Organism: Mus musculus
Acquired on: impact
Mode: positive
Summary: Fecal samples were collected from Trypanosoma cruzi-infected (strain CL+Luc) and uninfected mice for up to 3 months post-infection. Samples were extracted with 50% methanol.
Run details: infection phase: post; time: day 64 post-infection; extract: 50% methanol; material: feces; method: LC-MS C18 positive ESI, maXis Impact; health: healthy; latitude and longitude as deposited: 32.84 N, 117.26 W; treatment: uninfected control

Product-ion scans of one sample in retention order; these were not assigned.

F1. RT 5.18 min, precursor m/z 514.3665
103.0798	18
117.0952	6
131.0744	100
132.0779	8
175.1365	4
189.1155	8
259.1830	4
447.2951	17

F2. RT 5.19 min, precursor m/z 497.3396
85.0703	3
95.0893	4
103.0799	18
107.0901	3
109.1062	7
117.0946	4
119.0926	3
121.1061	7
131.0745	89
132.0788	4
133.1053	5
135.0850	3
135.1210	5
142.0316	4
145.1026	4
147.1212	5
149.1003	100
149.1377	4
150.1027	13
151.1147	3
156.0806	3
159.1213	6
161.1357	6
171.1428	3
175.1166	8
176.1179	3
189.1300	39
190.1347	8
201.1665	3
203.1481	11
213.1658	3
271.2050	3
441.3386	5
447.2457	3
462.2690	4
495.1319	3

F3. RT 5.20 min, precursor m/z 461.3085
81.0757	15
84.0853	15
86.1005	14
107.0906	14
109.1056	12
120.0857	11
123.1209	11
130.0901	28
133.1076	13
135.1219	12
145.1037	17
147.1195	14
149.1004	27
159.1234	15
161.1359	11
162.1184	17
173.1351	18
175.1152	13
189.1322	23
199.1534	12
208.1005	16
255.1776	12
271.2080	15
274.1483	55
275.1480	19
287.2049	17
290.2095	12
291.1748	11
291.1988	19
319.1682	12
337.1793	100
338.1805	29
393.2372	15
458.3589	12
459.3506	12
461.3025	15

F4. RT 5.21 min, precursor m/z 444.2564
94.0698	3
112.0797	3
120.0846	4
122.0640	18
122.1010	3
124.0801	33
124.1164	2
125.0833	2
133.1064	2
135.1221	2
138.0952	100
139.0988	11
140.1109	33
141.1148	3
145.1054	2
159.1200	2
207.1526	15
208.1545	3
233.1678	3
235.1474	7
251.1783	39
252.1820	8
253.1956	10
279.1725	6
400.2269	2
444.2506	16

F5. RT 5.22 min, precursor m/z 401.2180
95.0906	8
105.0733	5
107.0898	7
109.1069	5
119.0890	6
121.1041	5
131.0907	5
133.1052	8
135.1223	5
139.0253	7
145.0656	8
145.1085	5
149.1017	5
155.1474	9
159.1211	7
161.1386	5
162.0257	9
163.1500	5
175.1512	4
212.1515	4
220.2096	6
222.1884	100
223.1913	14
239.1496	23
240.1535	6
240.2006	10
246.1886	5
262.1817	17
280.1750	58
281.1821	7
282.1725	5
298.1857	8
308.1714	46
309.1734	14
381.3192	6
382.3053	5

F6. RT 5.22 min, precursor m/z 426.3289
81.0736	10
93.0752	10
107.0906	12
109.1038	8
119.0886	11
121.1057	18
133.1048	16
135.1214	8
145.1066	13
147.1200	14
157.1079	14
159.1209	34
161.1378	10
171.1209	11
187.1519	10
197.1339	8
199.1524	12
209.1352	10
211.1495	10
213.1653	10
225.1664	9
237.1674	9
239.1834	9
245.1563	11
250.1784	11
253.1984	9
337.2516	9
353.2491	32
355.2653	100
356.2674	20
371.2610	27
372.2616	8
373.2742	16
374.2781	10
393.2822	8
411.2953	14

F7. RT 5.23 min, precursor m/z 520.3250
188.0729	3
389.2515	2
447.2949	100
448.2982	19
449.3011	4
520.3196	38

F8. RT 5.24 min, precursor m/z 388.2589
81.0752	26
91.0587	16
93.0754	20
95.0896	32
105.0741	17
107.0898	22
109.1055	25
117.0747	12
119.0894	35
121.1054	38
123.1208	13
131.0896	28
133.1055	46
135.1211	26
137.1000	13
145.1052	31
147.1214	37
149.1006	21
149.1362	21
151.1161	10
157.1041	13
159.1209	38
161.1370	20
163.1155	16
171.1210	18
173.1371	17
177.1317	15
229.1998	12
239.1829	23
247.2067	11
257.1931	26
275.2042	100
276.2075	18
283.1739	11
355.2678	21
371.2276	19

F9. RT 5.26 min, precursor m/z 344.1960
79.0591	2
81.0760	2
85.1059	2
87.0312	2
93.0757	2
95.0913	6
96.0491	2
105.0754	2
107.0904	2
111.0313	4
119.0891	2
127.0266	3
133.1053	4
135.0847	2
137.1358	3
139.0264	11
154.1657	3
155.1485	11
171.1240	3
195.1773	2
212.1510	3
222.1893	34
223.1743	8
237.1361	2
238.1670	3
239.1506	100
240.1537	13
240.2000	10
241.1450	4
246.1919	2
258.1557	5
263.1503	2
280.1768	3
284.1727	4
298.1874	2
344.1929	8

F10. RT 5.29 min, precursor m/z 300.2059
67.0605	6
77.0431	8
79.0601	39
81.0753	19
83.0540	8
83.0905	6
91.0594	28
93.0748	94
94.0780	8
95.0905	21
97.0719	6
105.0499	15
105.0740	16
107.0545	6
107.0897	85
109.1057	14
117.0739	8
119.0902	15
121.0691	14
121.1060	54
122.1094	7
123.1203	6
125.0632	6
131.0907	18
135.0840	26
135.1218	11
139.0805	11
145.1057	18
149.1015	12
153.0959	6
161.1373	25
163.1524	100
164.1547	9
177.1705	8
187.1521	15
205.1610	10

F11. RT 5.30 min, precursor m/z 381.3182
72.0867	6
81.0750	5
83.0912	7
119.0899	7
123.0839	6
131.0910	5
133.1059	7
135.0838	15
145.1055	6
147.0845	6
149.1003	9
151.0797	51
152.0815	7
159.1222	7
163.0790	52
163.1151	7
164.0803	8
165.0947	10
175.1161	14
177.0961	9
178.0900	6
187.1166	7
191.1107	6
206.1238	6
229.1999	8
247.2098	15
257.1930	15
275.2037	36
276.2081	11
292.2306	37
293.2343	7
346.2780	100
347.2802	25
363.3036	92
364.3069	18
381.3145	9

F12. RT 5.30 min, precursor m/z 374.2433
81.0739	32
93.0733	33
95.0905	54
105.0742	28
107.0901	36
109.1054	41
119.0898	45
121.1054	38
131.0896	32
133.1049	49
135.0827	18
135.1215	55
145.1051	60
147.1211	57
149.0992	26
149.1360	25
157.1039	18
159.1214	74
161.1362	55
173.1373	34
175.1155	16
175.1525	23
177.1329	20
185.1376	16
187.1521	19
199.1525	22
201.1685	20
211.1531	23
213.1668	19
227.1835	17
229.1610	32
247.1726	51
337.2538	17
355.2664	100
356.2724	21
357.2799	19

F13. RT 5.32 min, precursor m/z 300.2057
67.0604	11
77.0441	8
79.0595	45
81.0758	27
83.0516	8
83.0908	7
91.0588	28
93.0745	100
94.0763	8
95.0541	6
95.0904	37
97.0692	9
105.0494	12
105.0744	16
107.0897	73
108.0947	6
109.1059	19
119.0899	17
121.0677	22
121.1057	58
123.1209	8
131.0903	14
135.0838	24
135.1208	17
139.0781	8
145.1057	21
147.1205	8
149.1010	19
159.1201	12
161.1357	25
163.1525	92
164.1545	9
177.1667	8
187.1526	16
205.1636	14
281.2294	7

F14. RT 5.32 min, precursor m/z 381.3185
72.0866	9
95.0899	7
109.1052	6
119.0899	7
123.0858	6
131.0901	8
135.0845	14
135.1216	6
145.1048	6
147.0848	10
149.1007	13
151.0792	54
161.1014	8
163.0792	54
163.1149	7
164.0801	10
165.0951	13
173.1001	7
175.1165	15
177.0964	8
187.1161	8
189.1315	5
191.1104	6
205.1235	7
229.1991	10
247.2104	21
257.1929	21
275.2034	44
276.2085	6
292.2302	41
293.2327	8
346.2766	100
347.2794	21
363.3039	94
364.3048	15
381.3138	11

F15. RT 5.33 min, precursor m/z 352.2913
95.0903	6
105.0740	9
107.0900	13
109.1055	8
119.0901	9
121.1061	14
131.0905	11
133.1052	23
135.1209	12
145.1046	19
147.1209	28
149.1368	12
151.1156	19
159.1206	26
161.1370	38
171.1199	7
173.1366	21
175.1527	11
185.1377	12
187.1524	17
189.1303	7
191.1455	11
199.1506	14
201.1689	6
203.1478	7
205.1601	6
225.1661	9
239.1813	6
241.1966	12
255.2131	15
273.2232	23
281.2296	45
282.2316	10
299.2399	100
300.2422	17
317.2502	23

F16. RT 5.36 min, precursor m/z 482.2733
75.0316	10
84.0856	11
121.1042	12
128.0765	12
133.1049	13
135.0844	11
135.1219	8
147.1211	12
149.1012	8
151.0801	10
157.1059	9
158.1017	18
159.1221	11
162.1162	100
163.1159	8
169.1379	14
169.1740	22
171.1196	12
173.1362	10
175.1145	14
176.1099	62
177.1220	8
185.1358	9
188.1473	24
241.1586	38
242.1631	10
245.1661	17
289.1932	50
290.1941	10
317.1852	17
335.1915	66
336.1925	14
353.2039	48
418.2951	9
424.1815	10
463.3112	9

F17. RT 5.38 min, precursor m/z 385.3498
72.0870	9
81.0756	3
93.0751	3
95.0906	7
98.0658	3
107.0902	5
109.1057	3
121.1057	7
123.1219	2
133.1061	3
135.1212	4
145.1052	3
149.1365	3
159.1203	3
161.1373	2
233.2321	3
332.2971	6
350.3077	100
351.3110	20
352.3147	3
367.3350	59
368.3369	14
369.3392	2

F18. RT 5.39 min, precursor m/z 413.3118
95.0917	20
105.0757	14
107.0904	11
109.1053	14
118.0893	8
119.0891	13
121.1058	10
123.1204	7
133.1063	16
145.1049	26
147.1211	14
157.1054	17
159.1202	32
160.1255	7
161.1356	15
169.1048	7
171.1215	16
173.1358	9
185.1349	11
187.1518	9
195.1202	7
199.1502	11
201.1658	7
211.1521	12
213.1676	9
225.1676	9
239.1845	8
253.1982	18
269.1909	9
271.2076	11
280.2679	14
289.2210	7
301.2167	11
395.2983	59
396.3026	16
413.3079	100

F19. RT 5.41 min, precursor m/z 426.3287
95.0914	2
105.0744	2
107.0900	4
109.1053	2
119.0902	3
133.1053	4
135.1196	2
145.1063	5
147.1201	5
159.1205	5
161.1372	5
173.1363	2
185.1352	3
199.1523	5
207.1422	2
209.1368	2
211.1513	3
213.1672	6
227.1475	3
227.1830	5
231.1765	2
241.1979	3
245.1571	8
247.1734	5
254.2045	3
255.2123	2
259.1718	4
261.1892	4
273.1879	2
319.2452	3
337.2551	5
355.2656	100
356.2692	27
357.2726	4
373.2749	17
374.2791	4

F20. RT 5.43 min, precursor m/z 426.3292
95.0903	2
107.0891	2
119.0888	3
121.1051	2
131.0907	2
133.1048	3
145.1051	5
147.1207	6
159.1218	6
161.1363	5
171.1214	3
173.1352	3
185.1351	2
199.1519	4
213.1679	7
215.1821	2
227.1476	3
227.1817	3
245.1566	6
247.1726	4
254.2068	3
255.2155	3
259.1743	3
261.1881	4
273.1887	3
319.2451	2
337.2546	5
355.2657	100
356.2686	27
357.2717	3
373.2764	11
374.2801	3

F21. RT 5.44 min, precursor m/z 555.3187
85.0336	25
93.0745	4
105.0748	5
107.0911	5
119.0913	8
121.1059	5
122.0316	8
130.0550	4
130.0897	16
131.0750	9
133.1058	6
135.1220	4
142.0305	11
144.1060	13
145.1087	5
147.1204	7
148.1003	5
149.1351	5
159.1210	4
163.1524	5
164.0421	7
183.0691	7
189.1701	8
203.1805	7
274.1155	8
333.2100	23
334.2122	8
355.2625	4
378.2687	5
394.3006	5
397.3471	5
454.3029	5
455.3170	22
456.3133	5
472.3209	4
555.3113	100

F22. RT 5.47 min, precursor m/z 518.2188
108.0863	3
109.1069	2
120.0857	3
150.0935	3
161.1362	2
166.0904	17
168.1056	15
179.0981	14
180.1023	3
190.0521	2
199.1503	2
208.0636	2
214.0368	13
228.0504	36
229.0569	4
230.0700	2
275.1791	2
293.1863	4
375.1248	5
381.3179	3
393.1297	100
394.0900	2
394.1329	33
395.1370	11
399.3272	5
400.3328	3
467.2790	5
515.3320	12
516.3421	5

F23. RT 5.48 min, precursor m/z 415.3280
93.0743	7
95.0908	10
105.0740	9
107.0896	15
109.1047	10
119.0903	14
121.1060	10
131.0898	7
133.1052	20
135.1204	12
143.0901	7
145.1053	29
147.1208	19
157.1048	11
159.1205	25
161.1364	16
171.1212	13
173.1367	9
185.1359	10
187.1521	9
199.1521	19
201.1668	8
213.1666	28
214.1697	6
215.1827	8
227.1815	17
241.1979	13
254.2072	8
255.2143	18
287.2020	7
289.2198	13
303.2362	6
315.2326	7
395.2971	7
397.3125	100
398.3154	30

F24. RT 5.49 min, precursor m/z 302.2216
67.0610	12
69.0764	8
79.0588	9
81.0755	67
83.0907	9
85.0702	6
91.0590	16
93.0739	19
95.0901	100
96.0935	11
97.1057	17
105.0743	9
107.0902	18
109.1057	87
110.1089	7
119.0896	53
121.1055	15
123.0838	13
123.1214	29
125.1009	6
133.1045	53
135.1220	9
137.1000	16
147.1207	28
149.1369	7
151.1171	10
161.1342	7
163.1524	34
165.1680	82
166.1692	12
180.1045	11
189.1682	49
197.1400	8
207.1781	20
240.2348	27
285.1913	8

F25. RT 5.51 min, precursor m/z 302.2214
67.0601	13
69.0787	10
79.0599	13
81.0755	83
83.0904	16
91.0593	16
93.0752	25
95.0902	100
96.0925	8
97.0692	8
97.1052	11
105.0733	18
107.0897	28
109.0706	9
109.1054	94
110.1086	10
113.0648	8
119.0903	35
121.1057	20
123.0848	10
123.1214	32
133.1048	29
135.1203	6
137.1000	16
147.1213	18
149.1361	8
151.1147	8
161.1365	8
163.1528	23
165.1684	71
166.1722	12
180.1045	10
189.1678	29
207.1782	15
240.2365	9
285.1927	6

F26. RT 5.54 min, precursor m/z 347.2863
79.0601	14
81.0748	52
83.0894	18
93.0741	59
95.0905	81
97.0695	25
105.0740	17
107.0897	39
109.1060	73
111.0851	16
121.1054	70
123.1223	30
125.1001	10
131.0904	23
133.1052	30
135.1209	53
137.0991	14
137.1351	26
139.1152	16
145.1053	13
147.1190	22
149.1358	34
151.1162	11
151.1533	10
159.1199	16
161.1369	23
163.1196	12
163.1506	20
173.1349	26
180.1055	13
187.1484	12
209.1565	11
243.2140	26
261.2242	69
279.2363	100
280.2395	17

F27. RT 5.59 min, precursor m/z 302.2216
67.0603	11
69.0757	8
71.0538	7
79.0594	13
81.0749	68
83.0908	13
85.0695	7
91.0588	20
93.0748	21
95.0902	99
96.0939	6
97.1057	8
105.0744	23
107.0899	24
109.0694	7
109.1055	87
110.1089	6
113.0651	5
119.0898	32
121.1061	15
123.0850	9
123.1207	35
133.1056	47
135.1192	9
137.0994	16
147.1211	28
149.1363	9
151.1157	13
161.1360	8
163.1518	31
165.1681	100
166.1725	7
180.1043	5
189.1676	59
190.1712	5
207.1778	18

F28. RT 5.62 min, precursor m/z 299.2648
67.0602	12
69.0763	26
79.0592	20
81.0754	57
83.0908	31
91.0579	22
93.0731	20
95.0898	100
97.0700	21
97.1049	25
105.0478	7
105.0742	29
107.0892	37
109.1049	76
111.0853	15
111.1204	12
119.0900	32
121.1053	42
123.1219	27
125.1013	8
133.1051	57
135.1190	38
137.1016	10
137.1365	11
147.1200	35
149.1364	26
151.1146	7
161.1357	24
163.1521	13
165.1680	19
175.1522	10
179.1484	7
180.1067	10
189.1673	25
245.2289	8
263.2404	19

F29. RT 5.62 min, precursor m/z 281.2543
67.0593	9
69.0748	20
79.0599	35
81.0757	62
83.0909	30
91.0580	15
93.0736	44
95.0901	100
96.0931	7
97.0688	16
97.1060	18
105.0750	29
107.0902	53
109.0700	7
109.1049	44
111.0845	11
119.0897	33
121.1047	48
123.0856	19
123.1202	20
125.1011	13
133.1055	49
135.1206	36
137.0990	15
137.1372	19
139.1146	11
147.1189	24
149.1356	24
151.1144	23
161.1395	15
163.1533	13
165.1294	10
175.1510	24
245.2292	9
263.2419	9
281.2504	8

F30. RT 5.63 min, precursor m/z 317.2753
69.0758	27
79.0593	16
81.0748	53
83.0905	46
91.0586	14
93.0743	43
95.0899	100
97.0695	19
97.1054	49
105.0735	29
107.0896	49
109.1053	69
111.0847	14
111.1211	21
119.0901	37
121.1056	60
123.1206	37
125.1002	14
133.1058	64
135.1204	77
137.0636	98
137.0999	20
137.1364	17
139.1154	15
147.1201	55
149.1366	49
151.1155	19
161.1370	37
163.1520	30
165.1302	13
175.1514	21
179.1465	13
189.1673	22
245.2296	31
263.2393	35
281.2502	21

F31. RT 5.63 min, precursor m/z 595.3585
124.0803	2
162.0588	4
180.1055	100
181.1088	12
190.0532	2
208.0646	3
303.1728	26
304.1764	5
305.1879	4
343.1658	3
344.1740	3
468.2504	2
470.2625	3

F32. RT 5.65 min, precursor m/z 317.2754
69.0761	25
79.0610	19
81.0747	47
83.0900	46
91.0586	16
93.0753	28
95.0898	100
97.1056	61
105.0742	37
107.0897	39
109.1061	51
111.1221	15
119.0897	40
121.1055	61
123.0852	14
123.1208	32
125.1001	15
133.1049	62
135.1214	49
137.0644	46
137.0997	20
137.1371	14
147.1212	41
149.1371	34
151.1163	21
151.1523	16
161.1346	26
163.1531	44
175.1527	24
189.1683	15
203.1847	14
213.1710	14
245.2302	26
249.1881	23
263.2424	35
281.2506	14

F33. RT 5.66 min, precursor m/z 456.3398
81.0740	6
83.0905	5
85.0333	41
93.0754	7
95.0899	9
107.0906	15
109.1057	11
121.1062	20
123.0511	6
125.1008	5
133.1048	11
135.1204	15
144.1060	17
145.1057	9
147.1210	14
149.1009	48
149.1361	12
151.1150	6
159.1207	8
161.1352	12
163.0807	6
165.0960	6
173.1363	8
175.1515	11
185.1351	7
187.1494	5
189.1319	15
189.1685	7
203.1458	11
241.1983	6
259.2080	7
277.2219	25
278.2197	5
361.2362	5
379.2490	9
456.3347	100

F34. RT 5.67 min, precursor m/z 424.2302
84.0865	5
91.0592	3
103.0585	3
107.0898	2
118.0693	3
120.0853	28
121.0872	3
126.0288	2
130.0704	5
147.1209	2
148.0798	12
149.1000	6
153.1071	2
159.1201	2
166.0920	2
175.0905	3
186.1317	18
187.1340	3
189.1318	5
201.1420	2
202.1169	2
214.1288	4
222.1312	5
229.1372	7
230.1436	3
231.1527	100
232.1553	14
263.0903	2
268.1369	2
277.1591	14
281.0943	2
331.1872	3
333.1990	12
379.2058	5

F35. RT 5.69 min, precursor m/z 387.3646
72.0859	9
93.0751	9
95.0907	8
97.0705	6
107.0900	6
109.1045	9
119.0896	9
121.1075	9
123.1223	7
126.0260	8
133.1055	19
135.1205	11
145.1051	13
147.1223	14
149.1387	9
157.1045	9
159.1216	15
161.1373	9
175.1528	6
185.1385	6
187.1528	6
213.1684	9
215.1832	9
309.2608	10
327.2717	9
334.3147	7
335.2414	12
337.2534	7
352.3253	100
353.2504	18
353.3318	19
355.2672	20
369.3517	46
370.3549	14
371.2655	12
387.3625	11

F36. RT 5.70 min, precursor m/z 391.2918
93.0745	14
95.0900	19
105.0743	26
107.0899	25
109.0696	13
109.1055	21
119.0899	26
121.1062	19
131.0903	19
133.1049	39
135.1211	29
145.1056	41
147.1209	46
149.1366	21
157.1056	12
159.1210	56
161.1373	45
173.1371	18
175.1539	15
177.1317	12
187.1507	20
199.1526	34
201.1671	30
211.1522	18
213.1681	28
215.1827	36
309.2620	36
310.2612	12
319.2465	17
327.2716	45
337.2547	32
338.2600	13
353.2511	17
355.2665	100
356.2702	28
373.2765	28

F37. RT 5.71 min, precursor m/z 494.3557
85.0332	27
109.1048	2
111.0476	2
121.1041	2
123.0483	48
124.0507	4
133.1078	1
135.1216	1
137.0647	2
144.1059	9
145.1060	2
147.1210	1
149.0630	3
149.1005	13
149.1360	1
150.1035	2
151.0803	2
163.0812	3
165.0930	2
175.1160	1
187.1547	2
189.1310	6
191.1089	1
203.1465	2
305.2502	12
306.2542	2
333.2454	58
334.2493	16
335.2470	2
351.2540	2
371.2562	1
399.2573	1
435.2760	13
436.2815	4
494.3500	100

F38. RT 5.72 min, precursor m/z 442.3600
85.0336	57
86.0362	4
93.0758	4
95.0900	4
97.1056	4
105.0740	8
107.0897	8
109.1064	7
119.0924	6
121.1035	5
133.1049	6
135.1195	4
144.1053	13
145.1069	6
147.1209	10
149.1000	50
149.1359	4
150.1044	10
151.0805	4
151.1154	4
157.1048	3
159.1203	6
161.1369	4
173.1372	5
175.1153	6
175.1523	4
185.1338	3
187.1513	3
189.1313	18
191.1096	4
201.1304	4
203.1481	4
263.2416	5
369.2810	5
440.3550	4
442.3553	100

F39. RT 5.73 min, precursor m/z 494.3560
85.0332	29
95.0892	5
107.0894	3
109.1083	4
119.0903	3
121.1058	4
123.0487	56
123.1223	6
124.0508	3
133.1049	4
135.1213	5
137.0639	4
144.1049	6
145.1064	3
147.1209	4
149.0999	43
149.1366	4
150.1032	6
151.0783	3
161.1365	4
163.0808	3
165.0951	5
173.1354	3
175.1152	7
185.1347	3
189.1315	24
191.1150	4
201.1638	3
305.2516	14
306.2518	3
333.2455	58
334.2482	16
435.2752	17
436.2762	4
492.3673	3
494.3492	100

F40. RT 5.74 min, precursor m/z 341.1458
85.0335	4
95.0911	3
107.0532	4
109.1062	4
123.0136	3
147.0498	2
165.0222	100
166.0249	8
183.0330	16
191.0389	2
285.0791	12
